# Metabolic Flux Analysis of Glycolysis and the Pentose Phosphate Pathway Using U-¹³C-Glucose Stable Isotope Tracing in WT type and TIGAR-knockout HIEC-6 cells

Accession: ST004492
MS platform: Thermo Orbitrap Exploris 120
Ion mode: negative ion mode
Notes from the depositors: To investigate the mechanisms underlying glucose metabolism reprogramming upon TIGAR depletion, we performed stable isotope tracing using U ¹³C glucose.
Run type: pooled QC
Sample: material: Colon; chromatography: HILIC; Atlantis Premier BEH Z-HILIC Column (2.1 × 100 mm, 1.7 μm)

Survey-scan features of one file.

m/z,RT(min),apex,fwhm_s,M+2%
250.9051,5.81,4.2e4,3,-
173.0455,5.81,4.0e4,8,-
220.8948,5.81,4.0e4,2,-
340.9367,5.81,3.9e4,3,-
232.8950,5.81,3.6e4,4,-
267.9437,5.81,2.6e4,2,-
179.8918,5.82,1.7e5,4,-
232.0105,5.82,1.5e5,2,-
192.0181,5.82,1.4e5,2,-
329.9873,5.82,1.3e5,3,-
356.9319,5.82,1.2e5,2,-
356.9530,5.82,1.2e5,3,-
309.9538,5.82,1.1e5,3,-
192.8999,5.82,9.4e4,3,-
364.9226,5.82,9.3e4,3,-
363.9249,5.82,8.2e4,3,-
166.0179,5.82,7.9e4,3,-
351.9691,5.82,7.0e4,2,-
265.9481,5.82,6.0e4,2,-
357.0000,5.82,5.4e4,3,-
308.0054,5.82,4.5e4,2,-
374.9424,5.82,4.3e4,4,-
275.1248,5.82,4.0e4,2,-
322.9265,5.82,3.9e4,3,-
365.9205,5.82,3.4e4,2,-
254.9004,5.82,2.7e4,7,-
354.8098,5.82,2.5e4,8,-
328.9370,5.83,5.8e4,9,-
352.8143,5.83,4.1e4,17,-
244.9972,5.83,3.7e4,5,-
322.0444,5.83,3.2e4,3,-
262.9055,5.83,2.9e4,2,-
178.8945,5.84,7.2e4,3,-
353.8123,5.84,4.8e4,12,-
271.0004,5.84,4.4e4,32,-
274.0567,5.84,3.3e4,7,-
240.0183,5.84,2.2e5,2,-
275.9815,5.84,1.5e5,2,-
176.0564,5.84,1.4e5,2,-
276.8690,5.84,7.6e4,7,-
296.8424,5.84,6.1e4,2,-
239.9608,5.84,3.6e4,2,-
306.0763,5.84,3.0e4,7,-
316.8537,5.84,2.9e4,12,-
227.9603,5.84,2.6e4,2,-
219.0621,5.85,1.1e5,2,-
259.9704,5.85,6.5e4,3,-
195.9706,5.85,5.0e4,2,-
184.9548,5.85,4.8e4,8,-
200.9863,5.85,4.7e4,5,-
370.8252,5.85,4.2e4,16,-
196.9236,5.85,3.3e4,3,-
337.8783,5.85,2.9e4,10,-
360.9705,5.86,1.2e5,17,-
356.7863,5.86,8.6e4,4,-
233.0778,5.86,6.3e4,2,-
375.7954,5.86,3.2e4,9,-
319.8678,5.86,2.7e4,7,-
379.9294,5.86,2.5e4,3,-
201.8495,5.87,3.5e4,15,-
314.7845,5.87,3.1e4,9,-
192.0231,5.87,3.0e4,8,-
275.8719,5.87,2.0e5,7,-
160.0377,5.87,1.6e5,1,10
352.8491,5.87,1.6e5,6,-
161.0217,5.87,1.4e5,1,-
334.8390,5.87,1.3e5,7,-
215.8594,5.87,1.1e5,14,-
217.0658,5.87,5.9e4,2,-
371.8228,5.87,5.6e4,10,-
203.0672,5.87,4.9e4,2,-
159.0424,5.87,4.9e4,10,-
288.9790,5.87,4.7e4,4,-
216.0819,5.87,4.6e4,9,-
355.9384,5.87,4.6e4,3,-
200.8587,5.87,3.6e4,12,-
174.0408,5.87,3.4e4,2,-
164.0214,5.87,2.7e4,3,-
254.8669,5.87,2.6e4,5,-
258.8590,5.87,2.4e4,3,-
158.0346,5.87,2.3e4,10,-
316.7789,5.88,1.8e5,9,12
374.7964,5.88,7.4e4,6,-
257.8616,5.88,6.2e4,6,-
216.8399,5.88,5.8e4,15,-
250.9757,5.88,5.6e4,2,-
328.9677,5.88,2.4e4,9,-
172.0503,5.88,2.3e4,8,-
171.0299,5.88,2.3e4,4,-
165.0193,5.89,2.0e5,2,-
336.8764,5.89,6.3e4,12,-
234.9138,5.89,5.7e4,8,-
318.8669,5.89,5.7e4,11,-
340.8584,5.89,5.0e4,11,-
264.9444,5.89,2.4e4,2,-
270.0029,5.89,1.0e5,24,-
378.9810,5.89,4.5e4,3,-
261.1092,5.89,3.6e4,3,-
220.8998,5.89,3.0e4,10,-
243.0985,5.89,2.9e4,3,-
240.9683,5.90,2.7e4,23,-
392.8069,5.90,2.5e4,10,-
199.0013,5.90,2.3e4,3,-
238.9108,5.91,9.9e4,17,-
272.9343,5.91,8.8e4,3,-
210.9342,5.91,8.5e4,3,-
295.9111,5.91,6.1e4,17,-
166.9442,5.91,4.9e4,3,-
228.9449,5.91,3.5e4,2,-
386.9634,5.91,2.8e4,2,-
254.9235,5.91,2.6e4,2,-
190.9860,5.92,1.3e5,30,-
272.8482,5.92,8.0e4,13,-
214.9290,5.92,5.2e4,2,-
170.9390,5.92,5.2e4,3,-
260.8923,5.92,8.3e4,12,-
293.8365,5.92,5.2e4,12,-
393.8046,5.92,2.7e4,9,-
212.9104,5.93,1.7e5,24,-
200.9545,5.93,7.1e4,16,-
219.8521,5.93,5.9e4,14,-
274.8260,5.93,5.4e4,10,-
184.9761,5.93,5.1e4,2,-
177.9578,5.93,3.2e4,23,-
188.8659,5.93,2.7e4,17,-
226.8302,5.93,2.6e4,11,-
362.0505,5.94,7.8e4,3,-
273.8460,5.94,7.6e4,13,-
192.9814,5.94,5.7e4,30,-
355.8491,5.94,5.6e4,11,-
354.8508,5.94,3.6e4,12,-
239.0165,5.94,2.4e4,10,-
355.7977,5.94,2.4e4,6,-
372.8081,5.94,1.1e5,9,12
282.9576,5.94,1.0e5,15,-
287.9853,5.94,1.0e5,3,-
354.7976,5.94,5.6e4,10,-
278.8183,5.94,4.5e4,11,-
212.8647,5.94,3.2e4,11,-
274.8437,5.94,3.2e4,14,-
336.8409,5.94,2.6e4,12,-
216.8714,5.94,2.5e4,11,-
277.8205,5.95,1.3e5,11,-
216.8427,5.95,5.8e4,12,-
358.8690,5.95,3.2e4,11,-
236.9773,5.96,1.0e5,156,-
336.0506,5.96,4.1e4,2,-
364.9604,5.96,3.4e4,9,-
302.9028,5.96,2.3e4,10,-
200.8511,5.97,1.3e5,13,-
218.8580,5.97,8.2e4,14,-
377.9142,5.97,5.8e4,14,-
387.1173,5.97,4.1e4,4,-
297.8286,5.97,4.0e4,9,-
216.8359,5.97,2.6e4,12,-
347.8595,5.97,2.3e4,15,-
269.9160,5.97,1.9e5,3,-
219.5624,5.97,1.3e5,3,-
270.8886,5.97,1.2e5,12,-
250.9054,5.97,9.3e4,3,-
365.1199,5.97,9.0e4,2,-
266.9215,5.97,8.6e4,3,-
346.8930,5.97,7.6e4,3,-
197.5675,5.97,5.6e4,3,-
150.9802,5.97,5.2e4,3,-
270.9136,5.97,4.3e4,3,-
237.9730,5.97,3.6e4,25,-
342.8951,5.97,3.0e4,10,-
288.9771,5.98,1.6e5,3,-
197.8565,5.98,6.4e4,13,-
171.0410,5.98,3.7e4,2,-
153.0305,5.98,2.7e4,3,-
275.8800,5.98,2.5e4,11,-
351.1044,5.99,1.5e5,3,-
314.9302,5.99,1.2e5,12,-
302.9928,5.99,1.0e5,3,20
238.9687,5.99,9.5e4,29,-
185.0568,5.99,8.2e4,3,-
376.9164,5.99,4.6e4,11,-
350.8603,6.00,2.4e5,7,11
274.8806,6.00,1.9e5,11,-
332.8500,6.00,4.7e4,7,-
189.8638,6.00,3.7e4,15,-
159.0774,6.00,2.9e4,3,-
298.9315,6.00,2.6e4,14,-
175.9624,6.00,7.4e4,30,-
317.9766,6.00,3.5e4,12,-
194.9779,6.01,2.7e4,4,-
315.9302,6.01,2.7e4,9,-
221.0600,6.01,2.5e4,7,-
194.9150,6.02,1.6e5,10,-
274.9613,6.02,1.5e5,2,-
174.9008,6.02,5.2e4,11,-
231.9554,6.02,4.4e4,2,-
217.9604,6.02,4.0e4,29,-
317.0577,6.03,6.9e4,3,-
175.0359,6.03,3.9e4,2,-
246.0730,6.03,3.2e4,3,-
280.9208,6.04,4.2e4,7,-
153.9815,6.04,2.4e4,2,-
280.0355,6.04,8.0e4,6,-
154.0622,6.04,5.4e4,7,-
237.0913,6.04,3.6e4,6,-
192.0234,6.04,2.7e4,7,-
303.0832,6.04,2.7e4,7,-
276.8822,6.04,2.6e4,5,-
209.0302,6.04,2.5e4,6,-
269.1393,6.04,2.4e4,7,-
178.9727,6.05,1.1e5,7,-
195.0509,6.05,9.7e4,5,-
172.9579,6.05,5.4e4,11,-
284.9816,6.05,4.3e4,6,-
196.9940,6.05,2.4e4,11,-
161.9135,6.06,6.9e4,10,-
204.9884,6.06,4.0e4,6,-
236.9867,6.06,3.9e4,6,-
211.9291,6.06,3.6e4,11,-
154.9474,6.07,8.1e4,12,-
298.1294,6.07,5.3e4,7,-
193.9109,6.07,4.8e4,11,-
197.9098,6.07,3.8e4,10,-
283.9839,6.07,3.2e4,6,-
234.9595,6.07,3.1e4,12,-
285.0493,6.07,2.5e4,3,-
177.8952,6.07,1.4e5,11,-
240.8708,6.07,5.4e4,8,-
160.0376,6.08,1.4e5,2,-
161.0216,6.08,1.3e5,2,-
238.9501,6.08,3.2e4,9,-
284.9194,6.09,1.1e5,10,-
237.9523,6.09,8.7e4,11,-
378.9815,6.09,5.1e4,3,-
159.8924,6.09,5.0e4,12,-
234.8722,6.09,2.8e4,9,-
304.9789,6.10,2.1e5,11,-
319.0434,6.10,1.7e5,3,-
177.9029,6.10,9.9e4,11,-
199.0011,6.10,6.0e4,3,-
238.8355,6.10,2.3e4,11,-
328.9173,6.11,1.7e5,5,-
316.8899,6.11,1.4e5,4,-
271.9995,6.11,1.4e5,3,-
327.9195,6.11,1.2e5,3,-
349.0540,6.11,5.9e4,3,-
265.9189,6.11,2.5e4,3,-
256.8616,6.11,1.9e5,4,-
371.9250,6.11,1.7e5,2,-
356.9893,6.11,1.5e5,2,-
215.8594,6.11,1.4e5,5,-
218.8580,6.11,1.2e5,5,-
275.8719,6.11,1.1e5,4,-
352.8490,6.11,7.4e4,4,-
315.8937,6.11,4.9e4,4,-
388.8933,6.11,4.8e4,3,-
289.1153,6.11,4.7e4,3,-
329.9144,6.11,4.4e4,3,-
356.9530,6.11,4.3e4,2,-
283.9297,6.11,3.2e4,3,-
388.9383,6.11,3.1e4,3,-
219.8583,6.11,3.1e4,5,-
271.1048,6.11,2.9e4,2,-
376.8569,6.11,2.5e4,2,-
268.9159,6.12,1.6e5,3,-
184.9547,6.12,4.4e4,5,-
232.9395,6.12,3.7e4,5,-
280.0262,6.12,3.5e4,3,-
212.9010,6.13,9.3e4,3,-
319.8676,6.13,3.8e4,3,-
353.8990,6.13,3.2e4,2,-
318.8270,6.13,2.9e4,3,-
173.0456,6.13,2.5e4,2,-
181.8785,6.13,1.8e5,2,-
213.8988,6.13,1.7e5,3,-
161.0217,6.13,1.7e5,2,-
176.9169,6.13,1.6e5,2,-
178.8441,6.13,1.6e5,9,-
349.8116,6.13,1.6e5,2,-
160.0377,6.13,1.6e5,2,-
377.9931,6.13,1.5e5,2,-
336.8581,6.13,1.4e5,2,-
236.8837,6.13,1.2e5,2,-
336.8783,6.13,1.1e5,4,13
251.8451,6.13,1.0e5,3,-
348.8135,6.13,1.0e5,2,-
250.8472,6.13,1.0e5,3,-
272.8291,6.13,9.1e4,3,-
168.9111,6.13,7.9e4,3,-
256.8523,6.13,7.6e4,3,-
350.8092,6.13,7.5e4,2,-
273.8270,6.13,7.4e4,3,-
250.9759,6.13,6.9e4,2,-
156.9268,6.13,6.9e4,3,-
238.8913,6.13,5.8e4,3,-
169.9089,6.13,5.5e4,3,-
252.8429,6.13,4.8e4,2,-
263.8323,6.13,4.7e4,2,-
184.9845,6.13,4.6e4,2,-
227.0739,6.13,4.5e4,2,-
159.0424,6.13,4.3e4,3,-
277.8415,6.13,4.1e4,2,-
288.9792,6.13,3.7e4,5,-
175.9370,6.13,3.7e4,2,-
160.0265,6.13,3.6e4,4,-
170.9065,6.13,3.4e4,3,-
226.8303,6.13,3.0e4,3,-
195.9269,6.13,2.9e4,2,-
232.8833,6.13,2.8e4,2,-
295.8931,6.13,2.7e4,2,-
163.0260,6.13,2.6e4,6,-
328.9678,6.13,2.5e4,4,-
254.9029,6.13,2.3e4,3,-
163.8878,6.13,2.3e4,2,-
180.8421,6.14,1.5e5,8,-
356.7864,6.14,1.4e5,3,-
274.8256,6.14,1.3e5,3,-
374.7969,6.14,1.2e5,3,-
279.8093,6.14,1.0e5,3,-
252.9148,6.14,9.8e4,3,-
234.8200,6.14,5.5e4,3,-
320.8274,6.14,4.6e4,3,-
214.8964,6.14,4.6e4,3,-
251.8545,6.14,4.0e4,4,-
370.7957,6.14,3.8e4,2,-
243.0179,6.14,3.6e4,2,-
314.8290,6.14,2.8e4,3,-
203.0819,6.14,2.7e4,6,-
338.8163,6.14,2.5e4,2,-
203.0739,6.14,2.4e4,6,-
352.8048,6.14,2.3e4,3,-
218.9421,6.15,2.2e5,31,-
372.8083,6.15,1.9e5,4,6
318.8674,6.15,1.4e5,3,-
293.8365,6.15,1.2e5,4,-
354.7980,6.15,1.2e5,2,-
314.7845,6.15,9.4e4,3,-
200.9450,6.15,8.6e4,4,-
278.8186,6.15,8.2e4,4,-
297.8289,6.15,7.2e4,4,-
219.8521,6.15,7.1e4,5,-
334.8392,6.15,6.5e4,4,-
376.7455,6.15,6.2e4,3,-
236.8930,6.15,5.1e4,3,-
238.9005,6.15,4.9e4,4,-
284.9108,6.15,4.6e4,3,-
250.8566,6.15,3.8e4,4,-
295.9021,6.15,3.5e4,3,-
273.8365,6.15,3.3e4,4,-
219.9419,6.15,3.3e4,6,-
384.8447,6.15,2.5e4,3,-
370.8147,6.15,2.4e4,2,-
336.0618,6.15,2.3e4,5,-
316.8900,6.16,1.8e5,6,12
200.8511,6.16,1.8e5,5,-
200.8587,6.16,7.3e4,4,-
315.8937,6.16,6.0e4,2,-
201.8495,6.16,4.8e4,3,-
340.9264,6.16,4.0e4,3,-
212.8649,6.16,3.8e4,5,-
340.7957,6.16,3.4e4,6,-
272.8387,6.16,2.8e4,5,-
282.9481,6.16,2.5e4,4,-
198.9079,6.16,2.5e4,5,-
337.7964,6.16,2.4e4,6,-
360.9703,6.17,4.4e4,6,-
212.9105,6.18,9.6e4,6,-
198.9178,6.18,5.5e4,6,-
211.9292,6.18,4.6e4,5,-
189.8638,6.18,3.1e4,5,-
188.8660,6.18,2.4e4,5,-
352.8589,6.18,2.3e4,4,-
194.9150,6.19,1.6e5,6,-
194.9174,6.19,1.4e5,6,-
154.9474,6.19,8.5e4,6,-
159.8924,6.19,5.9e4,9,-
194.9209,6.19,5.5e4,6,-
295.9110,6.19,5.2e4,5,-
238.8356,6.19,3.7e4,6,-
233.8670,6.19,3.1e4,5,-
332.8499,6.19,2.8e4,6,-
350.8603,6.19,1.8e5,6,-
213.9083,6.19,1.7e5,6,-
161.0217,6.19,1.3e5,3,-
160.0376,6.19,1.2e5,3,-
197.9029,6.19,9.0e4,6,-
282.9576,6.19,8.5e4,5,-
174.9008,6.19,6.0e4,7,-
200.9546,6.19,5.7e4,6,-
178.9727,6.19,5.7e4,6,-
377.9147,6.19,4.8e4,5,-
229.9298,6.19,4.4e4,22,-
157.0394,6.19,3.5e4,2,-
376.9168,6.19,3.3e4,5,-
242.8729,6.19,3.3e4,6,-
174.9545,6.19,3.1e4,28,-
364.9606,6.19,2.6e4,5,-
154.0624,6.19,2.4e4,7,-
237.9523,6.20,8.1e4,26,-
349.0541,6.20,6.7e4,3,-
178.8924,6.20,4.4e4,6,-
237.8711,6.20,4.3e4,6,-
